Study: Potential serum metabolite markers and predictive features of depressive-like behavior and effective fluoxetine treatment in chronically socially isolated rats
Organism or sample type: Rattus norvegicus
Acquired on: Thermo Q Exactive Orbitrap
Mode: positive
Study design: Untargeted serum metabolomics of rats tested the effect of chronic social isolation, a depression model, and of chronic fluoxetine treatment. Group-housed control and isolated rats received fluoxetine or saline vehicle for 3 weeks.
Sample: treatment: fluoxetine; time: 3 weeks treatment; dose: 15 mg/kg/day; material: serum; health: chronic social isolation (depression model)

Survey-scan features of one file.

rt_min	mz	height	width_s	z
11.55	180.099	1.2e5	13	-
11.55	176.066	1.2e5	29	-
11.55	268.961	1.1e5	29	-
11.55	81.046	9.9e4	16	-
11.55	141.720	8.6e4	20	-
11.55	556.859	7.4e4	23	-
11.60	105.046	1.1e6	20	-
11.60	140.068	9.9e5	16	-
11.60	153.991	9.6e5	10	-
11.60	105.045	6.5e5	29	-
11.60	737.358	6.5e5	16	2
11.60	110.027	5.1e5	10	-
11.60	173.078	4.5e5	16	-
11.60	294.932	4.3e5	20	-
11.60	158.971	4.0e5	29	-
11.60	217.104	3.9e5	42	-
11.60	85.649	2.9e5	13	-
11.60	226.933	2.8e5	23	-
11.60	338.964	2.7e5	29	-
11.60	778.359	2.6e5	16	-
11.60	93.203	2.1e5	13	-
11.60	746.888	1.9e5	13	-
11.60	814.875	1.7e5	20	-
11.60	546.352	1.3e5	36	-
11.60	240.105	1.2e5	36	-
11.60	226.913	1.1e5	23	-
11.60	273.167	9.0e4	26	-
11.60	299.182	8.7e4	29	-
11.60	160.034	8.6e4	23	-
11.66	226.947	1.2e6	32	-
11.66	90.980	5.0e5	19	-
11.66	105.037	3.7e5	13	-
11.66	64.020	3.1e5	23	-
11.66	64.021	3.0e5	16	-
11.66	105.050	2.0e5	16	-
11.66	105.054	1.5e5	23	-
11.66	594.917	1.3e5	20	-
11.66	90.986	1.2e5	23	-
11.66	730.892	1.2e5	13	-
11.66	218.920	7.7e4	29	-
11.66	105.033	5.7e4	26	-
11.66	62.982	5.4e4	20	-
11.71	689.917	1.1e6	10	-
11.71	757.904	7.9e5	13	-
11.71	129.063	6.5e5	10	-
11.71	64.018	5.8e5	29	-
11.71	260.011	5.7e5	10	-
11.71	90.974	5.2e5	29	-
11.71	288.007	4.5e5	10	-
11.71	662.904	1.5e5	16	-
11.71	83.067	1.0e5	29	-
11.77	241.017	1.5e6	13	-
11.77	151.048	9.0e5	16	-
11.77	231.170	8.2e5	13	-
11.77	130.063	4.1e5	10	-
11.77	365.105	1.6e5	10	-
11.77	107.060	1.2e5	16	-
11.77	85.067	9.8e4	45	-
11.77	352.897	7.9e4	29	-
11.82	90.980	3.1e5	16	-
11.82	304.894	1.4e5	32	-
11.87	885.941	1.0e6	13	2
11.87	874.950	9.7e5	13	2
11.87	863.959	7.4e5	19	2
11.87	852.967	6.0e5	13	-
11.87	216.922	1.5e5	29	-
11.87	854.472	1.1e5	19	-
11.87	83.052	8.8e4	32	-
11.93	171.076	1.1e6	16	-
11.93	191.102	5.7e5	13	-
11.93	274.059	5.3e5	13	-
11.93	235.066	5.3e5	16	-
11.93	186.106	3.8e5	13	-
11.93	83.069	7.8e4	32	-
11.98	170.061	1.4e6	10	-
11.98	83.058	4.9e5	13	-
11.98	147.069	3.8e5	10	-
11.98	125.071	1.4e5	16	-
11.98	209.946	7.6e4	23	-
11.98	239.013	6.0e4	29	-
11.98	144.048	5.8e4	32	-
12.04	148.073	1.2e6	10	-
12.04	79.043	9.6e5	10	-
12.04	152.032	7.7e5	10	-
12.04	130.055	7.1e5	13	-
12.04	102.055	6.2e5	20	-
12.04	132.054	5.9e5	10	-
12.04	83.058	4.8e5	16	-
12.04	77.043	3.8e5	10	-
12.04	207.014	2.3e5	13	-
12.04	222.114	1.5e5	281	-
12.04	80.049	1.5e5	16	-
12.04	544.339	1.2e5	79	-
12.04	304.150	1.2e5	10	-
12.04	122.084	1.0e5	89	-
12.04	144.065	7.7e4	96	-
12.04	222.085	4.2e4	212	-
12.09	210.017	1.4e6	13	-
12.09	149.026	6.2e5	13	-
12.09	60.056	5.3e5	42	-
12.09	283.139	4.5e5	10	-
12.09	101.071	4.0e5	13	-
12.09	83.069	6.7e4	29	-
12.09	136.048	6.2e4	23	-
12.09	145.105	5.8e4	36	-
12.09	121.069	5.0e4	19	-
12.14	104.107	1.2e6	85	-
12.14	88.076	6.5e5	32	-
12.14	218.001	1.5e5	16	-
12.14	345.075	1.4e5	13	-
12.14	318.064	1.3e5	10	-
12.14	285.988	1.2e5	20	-
12.14	124.089	9.2e4	29	-
12.14	126.022	8.9e4	49	-
12.14	175.107	5.0e4	36	-
12.14	160.097	4.7e4	20	-
12.14	202.180	2.9e4	69	-
12.20	87.055	1.2e6	13	-
12.20	173.092	1.0e6	10	-
12.20	132.077	9.0e5	13	1
12.20	116.034	6.5e5	13	-
12.20	127.086	4.3e5	10	-
12.20	165.088	4.1e5	10	-
12.20	277.038	3.4e5	13	-
12.20	74.024	2.9e5	16	-
12.20	234.082	2.5e5	10	-
12.20	203.102	2.2e5	13	-
12.20	154.021	1.6e5	13	-
12.20	138.055	1.2e5	56	-
12.20	176.103	7.6e4	10	-
12.20	251.100	7.2e4	43	-
12.20	189.087	6.4e4	16	-
12.20	282.118	5.6e4	19	-
12.20	200.996	5.4e4	16	-
12.20	197.089	3.9e4	23	-
12.20	808.579	3.9e4	29	-
12.20	129.104	3.7e4	49	-
12.20	815.697	3.2e4	63	-
12.20	219.134	2.4e4	53	-
12.20	120.090	2.3e4	36	-
12.20	228.268	1.9e4	20	-
12.25	150.076	6.1e5	13	-
12.25	61.040	4.9e5	13	-
12.25	83.058	3.1e5	16	-
12.25	120.081	2.8e5	99	-
12.25	139.119	1.9e5	195	-
12.25	92.046	9.6e4	16	-
12.25	274.089	5.6e4	13	-
12.25	126.055	5.3e4	123	-
12.25	553.776	5.2e4	16	-
12.25	155.081	3.2e4	39	-
12.25	96.057	3.0e4	20	-
12.25	126.091	3.0e4	103	-
12.31	896.484	5.9e5	13	2
12.31	72.081	5.0e5	43	1
12.31	249.108	4.5e5	10	-
12.31	166.086	2.9e5	179	-
12.31	150.058	1.8e5	82	-
12.31	234.097	1.5e5	26	-
12.31	252.107	1.3e5	26	-
12.31	143.081	4.6e4	76	-
12.31	133.032	4.2e4	49	-
12.31	142.117	3.4e4	129	-
12.31	368.424	3.1e4	73	-
12.31	92.037	2.5e4	179	-
12.31	180.102	1.9e4	90	-
12.36	134.045	1.2e6	13	-
12.36	139.055	6.4e5	13	-
12.36	74.060	4.9e5	42	1
12.36	178.009	1.9e5	13	-
12.36	183.019	9.1e4	13	-
12.36	199.990	7.5e4	13	-
12.36	106.039	2.4e4	20	-
12.41	226.951	1.9e5	20	-
12.41	362.926	3.0e4	13	-
12.41	221.092	2.3e4	67	-
12.41	189.080	2.0e4	23	-
12.47	113.107	1.0e5	20	-
12.52	164.092	3.2e5	13	-
12.52	310.113	7.5e4	30	-
12.52	270.977	6.1e4	17	-
12.52	273.082	6.0e4	17	-
12.52	284.331	5.6e4	92	-
12.52	291.118	4.4e4	30	-
12.52	328.320	3.7e4	103	-
12.52	241.029	3.1e4	23	-
12.52	294.939	3.0e4	13	-
12.52	82.065	2.5e4	47	-
12.52	83.044	2.2e4	30	-
12.52	119.083	1.8e4	53	-
12.52	139.018	1.7e4	13	-
12.58	144.982	1.1e6	53	-
12.58	88.076	7.9e5	23	-
12.58	61.040	5.9e5	33	-
12.58	141.113	5.5e5	69	-
12.58	60.056	5.3e5	33	-
12.58	146.980	5.1e5	49	-
12.58	90.091	4.8e5	62	-
12.58	123.055	4.1e5	52	-
12.58	402.126	3.4e5	20	-
12.58	309.129	3.3e5	30	1
12.58	212.100	2.5e5	17	-
12.58	302.207	1.4e5	36	-
12.58	860.471	1.2e5	20	-
12.58	406.133	7.5e4	17	-
12.58	76.076	7.2e4	324	-
12.58	331.111	5.7e4	39	-
12.58	216.922	4.3e4	17	-
12.58	380.255	4.2e4	66	-
12.58	103.086	3.6e4	129	-
12.58	353.092	3.0e4	17	-
12.58	146.117	2.7e4	87	-
12.58	238.115	2.7e4	70	-
12.58	75.055	2.5e4	30	-
12.58	96.057	2.3e4	57	-
12.58	519.324	2.2e4	27	-
12.58	162.091	1.9e4	20	-
12.64	129.102	8.3e5	17	1
12.64	227.063	3.0e5	10	-
12.64	188.055	2.2e5	10	-
12.64	283.121	2.9e4	17	-
12.64	216.084	1.9e4	27	-
12.64	128.062	1.8e4	23	-
12.64	201.073	1.6e4	80	-
12.69	221.110	1.3e6	284	-
12.69	70.065	5.6e5	49	1
12.69	83.057	1.6e5	23	-
12.69	142.050	1.2e5	13	-
12.69	124.089	1.2e5	50	-
12.69	758.568	9.8e4	86	1
12.69	240.106	7.5e4	102	-
12.69	177.087	7.0e4	17	-
12.69	810.598	6.5e4	82	-
12.69	522.355	6.4e4	76	1
12.69	60.081	5.4e4	139	-
12.69	156.042	4.3e4	73	-
12.69	167.089	3.6e4	63	-
12.69	182.081	3.2e4	56	-
12.69	126.018	3.2e4	43	-
12.69	118.090	2.8e4	46	-
12.69	68.050	2.7e4	93	-
12.69	165.010	2.7e4	63	-
12.69	784.580	2.6e4	56	-
12.69	192.102	2.6e4	80	-
12.69	180.066	2.5e4	56	-
12.69	198.004	2.3e4	36	-
12.69	256.175	2.2e4	67	-
12.69	383.330	1.9e4	36	-
12.69	381.259	1.8e4	40	-
12.69	832.577	1.8e4	33	-
12.69	210.112	1.6e4	43	-
12.75	214.058	1.2e6	13	-
12.75	220.067	7.9e5	17	1
12.75	115.086	6.1e5	13	-
12.75	130.159	5.9e5	119	-
12.75	177.100	5.5e5	13	-
12.75	200.103	4.8e5	13	-
12.75	114.055	4.3e5	13	-
12.75	146.081	3.4e5	93	-
12.75	395.162	3.1e5	13	-
12.75	160.073	2.8e5	13	-
12.75	141.066	2.7e5	13	-
12.75	496.339	2.7e5	132	1
12.75	133.097	2.7e5	13	-
12.75	271.048	1.8e5	13	-
12.75	199.082	1.7e5	13	-
12.75	153.063	1.7e5	13	-
12.75	520.339	1.6e5	76	-
12.75	181.058	1.5e5	13	-
12.75	130.097	1.1e5	20	-
12.75	139.086	3.6e4	60	-
12.75	371.315	3.0e4	103	-
12.75	288.191	2.9e4	17	-
12.75	189.046	2.3e4	63	-
12.75	123.091	2.2e4	40	-
12.75	119.060	2.1e4	46	-
12.75	139.123	2.0e4	53	-
12.75	780.548	1.8e4	30	-
12.80	122.081	5.1e5	13	-
12.80	83.058	4.0e5	67	-
12.80	417.144	1.6e5	13	-
12.80	236.040	4.6e4	17	-
12.80	239.097	3.7e4	67	-
12.80	787.601	2.7e4	56	-
12.80	86.023	2.7e4	252	-
12.80	205.097	2.2e4	47	-
12.80	152.107	2.1e4	40	-
12.80	223.117	1.6e4	30	-
12.86	88.076	7.9e5	23	-
12.86	60.056	5.0e5	70	-
12.86	401.173	2.5e5	17	-
12.86	288.074	1.4e5	30	-
12.86	270.064	1.3e5	27	-
12.86	286.139	8.0e4	10	-
12.86	288.054	7.2e4	17	-
12.86	310.056	3.5e4	23	-
12.86	783.570	2.4e4	143	-
12.86	202.107	2.2e4	56	-
12.86	153.102	2.0e4	20	-
12.86	238.083	1.8e4	56	-
12.86	138.066	1.8e4	50	-
12.86	128.143	1.7e4	40	-
12.86	154.059	1.6e4	40	-
12.91	274.092	5.6e4	27	-
12.97	270.100	5.8e5	13	-
12.97	266.159	2.9e5	13	-
12.97	834.888	1.7e5	20	2
12.97	89.068	1.6e5	10	-
12.97	634.218	4.8e4	20	-
12.97	128.082	2.4e4	83	-
12.97	277.200	1.7e4	57	-
12.97	222.149	1.7e4	57	-
12.97	388.254	1.6e4	50	-
13.02	216.063	1.1e6	13	-
13.02	298.100	6.5e5	17	1
13.02	305.145	5.0e5	13	1
13.02	238.045	1.7e5	13	-
13.02	180.086	1.4e5	20	-
13.02	260.027	9.5e4	13	-
13.02	522.202	9.3e4	10	-
13.02	425.211	8.2e4	13	-
13.02	99.055	5.0e4	317	-
13.02	259.091	3.1e4	23	-
13.08	235.092	6.6e5	13	-
13.08	320.082	2.2e5	13	-
13.08	240.134	1.2e5	13	-
13.08	342.064	1.1e5	13	-
13.08	268.102	4.3e4	27	-
13.13	144.982	1.0e6	37	-
13.13	74.060	4.1e5	17	-
13.13	158.964	8.8e4	67	-
13.13	270.977	5.1e4	60	-
13.13	100.039	4.7e4	113	-
13.13	81.042	4.3e4	129	-
13.13	181.008	3.1e4	57	-
13.13	243.095	3.0e4	13	-
13.13	250.091	2.7e4	20	-
13.13	127.050	2.1e4	179	-
13.13	170.117	2.0e4	126	-
13.13	87.055	1.6e4	44	-
13.13	249.145	1.6e4	13	-
13.19	133.061	1.2e5	13	-
13.19	295.095	8.3e4	10	-
13.19	124.076	5.4e4	93	-
13.19	220.081	2.6e4	30	-
13.19	150.014	1.7e4	37	-
13.25	647.817	3.0e4	13	-
13.30	171.113	2.6e4	17	-
13.36	169.097	7.8e5	30	1
13.36	152.070	5.8e5	30	1
13.36	277.046	4.5e5	13	-
13.36	184.144	3.4e5	13	-
13.36	224.113	2.1e5	40	-
13.36	134.060	1.3e5	30	-
13.36	126.022	8.4e4	13	-
13.36	338.155	3.4e4	23	-
13.36	188.092	2.8e4	110	-
13.36	195.993	2.8e4	34	-
13.36	174.112	1.9e4	64	-
13.36	152.995	1.6e4	24	-
13.41	84.081	5.6e5	20	-
13.41	246.094	2.1e5	30	-
13.41	698.341	1.9e5	14	2
13.41	288.191	1.6e5	17	-
13.41	206.102	1.0e5	40	-
13.41	83.052	9.1e4	50	-
13.41	151.086	6.5e4	44	-
13.41	302.134	5.6e4	13	-
13.41	83.080	4.9e4	17	-
13.41	75.055	2.3e4	57	-
13.41	254.150	2.0e4	20	-
13.41	123.091	1.6e4	37	-
13.47	582.292	8.2e5	24	2
13.47	266.159	2.3e5	14	-
13.47	668.335	2.1e5	14	2
13.47	238.155	1.9e5	14	-
13.47	243.145	7.1e4	20	-
13.47	83.069	6.6e4	30	-
13.47	262.103	5.3e4	17	-
13.47	103.095	1.8e4	20	-
13.53	72.044	2.1e4	90	-
13.58	643.807	8.4e4	17	2
13.58	150.055	3.2e4	182	-
13.58	132.987	2.2e4	24	-
13.58	406.329	2.2e4	57	-
13.58	413.265	2.2e4	17	-
13.58	105.074	1.7e4	40	-
13.64	474.255	8.1e4	17	2
13.64	118.065	6.6e4	268	-
13.64	518.321	5.4e4	20	1
13.64	309.129	5.2e4	17	-
13.64	246.108	4.1e4	17	-
13.64	216.923	3.0e4	54	-
13.64	542.321	2.8e4	24	-
13.64	152.107	2.1e4	37	-
13.64	121.974	1.7e4	24	-
13.64	145.097	1.6e4	30	-
13.64	236.164	1.6e4	40	-
13.64	117.102	1.5e4	20	-
13.69	88.076	9.4e5	54	-
